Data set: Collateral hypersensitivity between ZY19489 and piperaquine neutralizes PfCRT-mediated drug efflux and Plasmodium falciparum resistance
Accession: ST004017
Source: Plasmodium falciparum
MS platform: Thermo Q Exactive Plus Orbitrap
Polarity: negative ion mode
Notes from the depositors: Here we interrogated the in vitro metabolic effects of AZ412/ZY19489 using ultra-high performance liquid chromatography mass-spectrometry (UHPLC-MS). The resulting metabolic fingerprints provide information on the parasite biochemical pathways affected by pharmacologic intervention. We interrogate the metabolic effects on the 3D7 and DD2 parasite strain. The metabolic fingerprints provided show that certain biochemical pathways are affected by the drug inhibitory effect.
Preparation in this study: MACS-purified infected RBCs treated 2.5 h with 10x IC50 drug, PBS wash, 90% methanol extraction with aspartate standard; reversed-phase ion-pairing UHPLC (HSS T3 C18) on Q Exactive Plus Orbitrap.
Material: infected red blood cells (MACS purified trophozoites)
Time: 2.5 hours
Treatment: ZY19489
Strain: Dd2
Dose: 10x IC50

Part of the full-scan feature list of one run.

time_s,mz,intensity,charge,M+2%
1283,452.303,3.1e5,1,-
1283,271.228,2.4e5,1,-
1283,406.225,1.3e5,-,-
1283,359.212,1.0e5,-,-
1283,330.245,7.6e4,-,-
1283,442.201,7.2e4,-,-
1284,390.266,3.1e5,1,-
1284,428.258,1.4e5,1,32
1284,392.282,7.9e4,-,-
1285,373.264,2.1e5,-,-
1285,340.250,2.0e5,-,-
1285,337.287,1.2e5,-,-
1285,455.329,7.8e4,-,-
1285,433.216,7.1e4,-,-
1285,375.261,7.1e4,-,-
1285,424.308,2.9e5,1,30
1285,495.379,1.8e5,-,-
1285,519.400,1.6e5,1,-
1285,474.397,1.5e5,-,-
1285,364.287,1.2e5,-,-
1285,406.303,9.8e4,-,-
1285,478.319,8.2e4,-,-
1285,518.403,7.8e4,-,-
1286,404.306,2.8e5,-,-
1286,384.277,2.7e5,1,-
1286,449.340,1.4e5,1,-
1286,368.329,1.4e5,-,-
1286,414.335,8.4e4,-,-
1287,425.303,3.6e5,1,-
1287,379.298,3.3e5,1,-
1287,365.282,2.1e5,1,-
1287,415.274,9.8e4,-,-
1287,400.263,8.5e4,-,-
1287,378.249,4.0e5,1,-
1287,334.241,2.8e5,1,-
1287,377.252,2.1e5,-,-
1287,407.270,9.3e4,-,-
1287,381.313,6.8e4,-,-
1288,258.208,1.1e5,-,-
1288,438.335,7.2e4,-,-
1289,361.251,4.3e5,1,-
1289,427.355,1.7e5,1,-
1289,382.261,1.7e5,-,-
1289,367.217,1.0e5,-,-
1289,471.418,1.0e5,-,-
1289,487.376,8.5e4,-,-
1289,401.259,8.5e4,-,-
1289,653.303,8.1e4,-,-
1289,483.345,6.4e5,1,-
1289,485.360,3.2e5,1,34
1289,770.508,1.3e5,-,-
1289,461.317,1.3e5,-,-
1290,425.340,5.2e5,1,-
1290,453.335,3.7e5,1,-
1290,517.440,2.0e5,1,-
1290,610.591,8.8e4,-,-
1291,297.244,6.1e5,1,-
1291,355.298,4.2e5,1,-
1291,386.292,4.0e5,1,13
1291,299.235,2.0e5,-,-
1291,438.324,8.8e4,-,-
1291,443.386,6.1e5,1,-
1291,433.309,5.9e5,1,-
1291,376.263,5.7e5,1,31
1291,477.317,9.0e4,-,-
1292,455.314,2.6e5,1,-
1292,469.285,1.4e5,1,33
1292,458.269,8.9e4,-,-
1292,470.369,1.9e5,1,-
1292,392.246,1.4e5,-,-
1293,412.392,8.5e4,-,-
1294,406.261,6.1e5,1,-
1294,399.360,3.2e5,1,-
1294,403.297,1.3e5,-,-
1294,510.428,1.1e5,-,-
1294,533.433,7.3e4,-,-
1294,393.313,3.2e5,1,-
1294,531.456,1.9e5,1,-
1294,650.140,1.9e5,1,29
1294,457.285,7.6e4,-,-
1295,632.174,4.4e5,1,69
1295,269.213,3.7e5,1,-
1295,672.190,1.8e5,1,-
1295,790.128,1.5e5,1,-
1295,660.169,1.3e5,1,-
1295,368.282,1.5e5,-,-
1295,644.195,1.4e5,1,-
1295,417.221,7.1e4,-,-
1295,668.172,7.1e4,-,-
1296,511.376,1.1e5,1,-
1296,313.250,6.8e4,-,-
1297,306.208,4.1e5,1,-
1297,371.329,1.7e5,1,-
1297,474.264,1.3e5,-,-
1297,472.413,1.2e5,1,-
1297,512.408,1.0e5,1,-
1297,361.272,9.4e4,-,-
1297,372.313,7.3e4,-,-
1298,299.260,4.1e5,1,-
1298,407.270,1.5e5,-,-
1298,499.340,1.3e5,-,-
1298,416.302,8.3e4,-,-
1298,477.371,7.4e4,-,-
1298,475.295,6.9e4,-,-
1298,431.313,3.5e5,1,-
1298,403.275,1.8e5,-,-
1298,417.298,7.4e4,-,-
1299,401.259,8.1e4,-,-
1300,404.306,3.2e5,-,-
1300,406.303,1.1e5,-,-
1300,334.241,1.4e5,-,-
1300,431.324,6.8e4,-,-
1301,304.229,3.6e5,1,-
1301,519.400,3.5e5,1,-
1301,518.404,1.8e5,-,-
1301,378.249,1.2e5,-,-
1301,377.252,6.9e4,-,-
1301,467.350,6.0e5,1,-
1301,474.397,3.9e5,-,-
1301,495.379,3.1e5,1,-
1301,445.321,2.3e5,1,-
1301,471.345,1.5e5,1,-
1301,467.386,1.3e5,1,-
1301,314.271,1.0e5,-,-
1302,454.355,2.4e5,1,-
1302,373.264,2.0e5,1,31
1302,457.358,1.0e5,-,-
1303,376.287,6.7e4,-,-
1303,760.515,1.4e5,-,-
1303,394.334,8.0e4,-,-
1304,443.386,4.2e5,1,-
1304,397.381,3.2e5,1,-
1304,395.365,2.7e5,1,-
1304,460.376,2.7e5,1,-
1304,441.334,2.4e5,1,-
1304,431.342,1.0e5,-,-
1304,412.319,8.9e4,-,-
1304,792.722,8.9e4,1,-
1304,495.345,1.3e5,1,-
1305,337.206,4.3e5,1,-
1305,528.475,3.0e5,1,-
1306,414.316,5.7e5,-,-
1306,424.344,4.5e5,1,-
1306,416.313,1.7e5,1,-
1306,466.318,9.6e4,-,-
1306,378.339,1.5e5,1,-
1306,466.391,9.6e4,-,-
1306,477.311,7.5e4,-,-
1306,330.266,7.3e4,-,-
1306,501.355,7.1e4,-,-
1307,429.370,1.1e5,-,-
1307,448.308,9.0e4,-,-
1307,517.440,4.9e5,1,-
1307,326.271,1.7e5,1,-
1307,332.224,1.4e5,1,-
1307,537.426,1.4e5,1,-
1308,364.287,1.3e5,1,-
1308,516.444,1.2e5,-,-
1308,468.334,6.9e4,-,-
1308,307.195,4.7e5,1,-
1308,401.303,3.9e5,1,-
1308,597.306,1.2e5,-,-
1308,409.272,8.8e4,-,-
1308,561.447,8.8e4,-,-
1309,418.293,1.6e5,-,-
1309,337.287,1.4e5,-,-
1309,540.439,9.8e4,-,-
1310,349.250,1.1e5,-,-
1310,339.201,6.6e5,1,-
1310,470.397,4.2e5,1,-
1310,473.397,1.2e5,-,-
1310,344.281,1.0e5,-,-
1310,449.352,9.7e4,-,-
1310,459.324,7.5e4,-,-
1310,290.213,6.8e4,-,-
1311,346.241,4.2e5,1,-
1311,390.249,2.3e5,1,-
1311,417.334,1.7e5,1,-
1311,403.319,1.4e5,-,-
1311,334.239,1.2e5,-,-
1311,554.455,1.2e5,1,-
1311,366.227,1.1e5,-,-
1311,489.278,1.1e5,-,-
1311,345.245,9.0e4,-,-
1311,313.239,8.4e4,-,-
1311,365.247,7.9e4,-,-
1311,271.228,3.5e5,1,-
1311,357.313,2.4e5,1,-
1311,653.303,1.1e5,1,-
1312,425.340,4.4e5,1,-
1312,578.491,7.0e4,-,-
1313,570.523,7.2e4,-,-
1313,420.277,2.3e5,1,-
1313,459.337,1.9e5,1,27
1313,487.357,9.4e4,-,-
1313,487.263,8.7e4,-,-
1313,540.402,7.5e4,-,-
1314,286.239,3.8e5,1,-
1314,757.669,1.1e5,1,-
1314,532.419,4.5e5,-,-
1314,855.790,4.1e5,1,16
1314,523.379,3.1e5,1,-
1314,492.407,2.3e5,1,17
1314,877.772,1.8e5,1,-
1314,759.667,1.8e5,1,-
1314,493.400,1.4e5,1,-
1314,561.407,1.1e5,-,-
1314,625.338,8.4e4,-,-
1314,560.411,7.6e4,-,-
1315,485.350,1.3e5,1,-
1315,785.700,7.0e4,1,-
1315,503.424,8.8e4,-,-
1315,460.290,7.8e4,-,-
1315,452.339,7.5e4,-,-
1316,449.339,1.5e5,-,-
1316,441.407,1.1e5,1,-
1316,416.284,9.6e4,-,-
1317,404.282,7.8e4,-,-
1317,485.433,1.7e5,1,-
1317,442.366,1.4e5,1,-
1317,373.272,1.3e5,-,-
1317,510.428,7.1e4,-,-
1318,381.233,2.2e5,1,-
1318,266.213,2.0e5,1,-
1318,408.277,1.4e5,1,-
1318,453.407,7.6e4,-,-
1318,338.271,2.6e5,1,-
1318,339.302,2.6e5,1,-
1319,478.318,9.4e4,-,-
1320,297.244,1.9e5,1,-
1320,360.262,7.2e4,-,-
1320,337.237,1.9e5,1,-
1320,361.258,1.4e5,-,-
1320,324.255,1.3e5,-,-
1320,393.279,8.3e4,-,-
1320,425.267,7.5e4,-,-
1320,423.386,7.4e4,-,-
1320,378.249,6.9e4,-,-
1321,272.224,5.4e5,1,-
1321,317.251,5.1e5,1,-
1321,316.255,1.2e5,-,-
1321,507.345,1.0e5,1,-
1321,379.298,9.3e4,-,-
1321,500.371,8.9e4,-,-
1321,339.291,1.3e5,1,-
1321,397.381,1.2e5,1,-
1321,499.340,8.2e4,-,-
1322,433.357,3.0e5,1,29
1322,458.406,3.0e5,1,-
1322,460.377,9.0e4,-,-
1323,483.345,4.2e5,1,-
1323,568.507,1.6e5,-,-
1323,495.379,4.2e5,1,-
1323,474.397,4.1e5,-,-
1323,519.400,2.6e5,1,-
1323,597.306,2.1e5,1,-
1323,428.314,1.9e5,1,-
1323,509.363,1.3e5,1,-
1323,518.404,1.2e5,-,-
1323,517.440,1.1e5,1,-
1323,449.353,9.3e4,-,-
1323,827.759,7.2e4,1,-
1324,304.229,6.7e5,1,-
1324,459.337,1.7e5,1,32
1326,393.350,8.1e4,-,-
1326,431.342,2.1e5,1,-
1326,359.293,1.3e5,-,-
1326,425.259,1.2e5,-,-
1326,541.460,6.9e4,-,-
1327,596.575,1.4e5,1,-
1327,395.365,8.5e4,-,-
1328,522.285,9.5e4,-,-
1328,299.260,8.0e4,-,-
1329,470.398,1.9e5,1,-
1329,427.319,1.5e5,1,21
1329,433.389,9.5e4,-,-
1329,447.362,8.1e4,-,-
1329,340.250,7.8e4,-,-
1331,528.476,1.8e5,-,-
1331,297.244,1.8e5,1,-
1331,552.476,1.5e5,1,-
1331,408.313,1.1e5,1,-
1331,412.308,8.4e4,-,-
1331,382.298,4.3e5,1,-
1333,554.492,1.9e5,1,-
1333,537.392,1.3e5,1,-
1333,427.356,8.7e4,-,-
1334,469.402,3.7e5,1,-
1334,521.397,1.8e5,1,-
1334,346.240,1.5e5,1,-
1334,481.402,2.5e5,1,-
1334,501.356,1.7e5,1,-
1336,406.345,7.5e4,-,-
1336,476.280,1.4e5,1,29
1336,500.324,1.0e5,-,-
1337,485.361,4.2e5,1,-
1337,455.351,3.2e5,1,-
1337,431.306,7.5e4,-,-
1338,351.222,2.3e5,1,-
1338,478.392,1.7e5,1,-
1340,492.407,4.0e5,1,-
1340,338.271,2.3e5,1,-
1341,526.460,2.2e5,1,-
1341,299.260,9.4e4,-,-
1342,321.211,4.5e5,1,-
1342,415.355,1.6e5,-,-
1342,498.356,1.5e5,1,-
1342,485.350,1.4e5,1,-
1342,525.368,6.9e4,-,-
1342,605.414,6.9e4,-,-
1342,604.418,6.8e4,-,-
1343,855.790,4.3e5,1,15
1343,532.419,3.7e5,-,-
1343,523.379,3.7e5,1,-
1343,877.772,2.7e5,1,15
1343,428.387,1.7e5,-,-
1343,493.400,1.5e5,1,-
1343,759.667,1.5e5,1,-
1343,561.407,1.2e5,1,-
1343,560.411,8.9e4,-,-
1343,503.424,8.2e4,1,-
1343,428.378,7.0e4,-,-
1344,783.696,1.1e5,1,-
1344,363.222,3.9e5,1,-
1344,391.275,3.8e5,1,35
1344,625.337,1.1e5,-,-
1345,427.408,1.7e5,1,-
1346,297.244,1.6e5,1,-
1346,414.288,2.2e5,-,-
